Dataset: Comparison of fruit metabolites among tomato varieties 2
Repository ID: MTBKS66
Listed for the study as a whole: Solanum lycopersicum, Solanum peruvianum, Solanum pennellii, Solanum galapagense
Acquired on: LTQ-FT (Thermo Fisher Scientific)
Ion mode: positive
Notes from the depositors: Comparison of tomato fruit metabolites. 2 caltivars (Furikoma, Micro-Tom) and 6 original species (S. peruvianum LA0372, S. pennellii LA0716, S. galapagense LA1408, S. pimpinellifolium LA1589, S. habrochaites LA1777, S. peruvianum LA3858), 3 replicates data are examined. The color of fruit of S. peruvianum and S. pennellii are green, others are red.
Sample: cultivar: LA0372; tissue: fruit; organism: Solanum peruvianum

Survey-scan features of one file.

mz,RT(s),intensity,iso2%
288.253,2261,5.0e4,-
381.036,2261,2.6e4,-
818.914,2261,1.4e4,-
382.029,2261,1.3e4,-
239.212,2261,1.1e4,-
380.042,2261,8.6e3,-
142.097,2263,2.3e4,-
235.176,2263,7.5e3,-
1118.685,2263,7.2e3,-
1139.615,2264,4.9e3,-
224.186,2266,8.7e3,-
266.233,2268,2.9e4,-
382.029,2268,1.6e4,-
235.176,2268,6.5e3,-
610.213,2268,6.0e3,-
479.289,2268,4.9e3,-
249.206,2270,3.0e4,-
343.266,2270,1.0e4,-
142.098,2271,2.6e4,-
610.294,2271,1.0e4,-
332.280,2273,1.8e4,-
309.998,2273,1.7e4,-
1123.641,2273,1.3e4,-
143.118,2273,1.1e4,-
416.212,2276,3.4e4,-
867.373,2281,5.8e4,-
299.149,2281,3.4e4,-
432.233,2281,2.5e4,-
358.368,2281,2.4e4,-
446.254,2281,2.2e4,-
794.237,2281,2.1e4,-
432.244,2281,9.2e3,-
1130.729,2283,2.7e4,44
649.386,2283,2.5e4,-
502.280,2283,2.0e4,-
1170.761,2283,1.6e4,-
1017.519,2283,1.5e4,-
1023.455,2283,1.3e4,-
790.226,2283,1.1e4,-
469.348,2283,1.0e4,-
142.098,2285,2.5e4,-
460.270,2285,1.9e4,-
453.168,2285,1.7e4,-
1124.645,2285,7.9e3,-
810.882,2286,9.6e3,-
379.039,2288,6.4e4,-
266.233,2288,3.6e4,-
810.900,2288,1.8e4,-
309.998,2290,1.9e4,-
308.001,2290,1.8e4,-
341.251,2295,1.0e4,-
379.044,2295,6.1e3,-
235.134,2295,4.5e3,-
1118.726,2297,4.2e4,-
1101.661,2297,1.2e4,-
810.433,2297,9.9e3,-
818.412,2299,1.4e4,-
1124.645,2299,1.1e4,-
236.178,2299,6.5e3,-
609.291,2300,3.3e4,-
810.379,2300,1.6e4,-
786.602,2300,1.3e4,-
541.616,2302,1.5e4,-
749.412,2302,1.2e4,-
540.938,2304,1.3e4,-
318.207,2304,1.2e4,-
308.001,2306,2.5e4,-
757.541,2306,1.4e4,-
309.998,2308,1.9e4,-
1120.731,2309,1.2e4,-
224.186,2309,8.6e3,-
717.541,2311,8.4e3,-
235.175,2311,5.9e3,-
1495.803,2313,1.1e4,-
198.185,2313,1.1e4,-
783.572,2313,1.1e4,-
143.118,2313,8.9e3,-
1139.611,2318,6.0e3,-
249.206,2320,3.1e4,-
810.883,2322,9.6e3,-
541.616,2323,1.2e4,-
381.036,2325,2.2e4,-
1128.614,2329,1.5e4,-
520.353,2329,1.2e4,-
249.206,2331,2.2e4,-
1124.640,2331,8.2e3,-
610.300,2331,7.3e3,-
540.956,2331,6.0e3,-
524.372,2332,2.4e4,-
308.001,2332,2.1e4,-
253.086,2332,1.0e4,-
198.185,2332,8.9e3,-
235.182,2334,3.9e4,-
718.516,2334,7.6e3,-
609.241,2334,5.6e3,-
377.046,2336,6.1e3,-
811.400,2337,1.1e4,-
224.186,2339,6.5e3,-
609.309,2339,4.4e3,-
540.604,2341,1.5e4,-
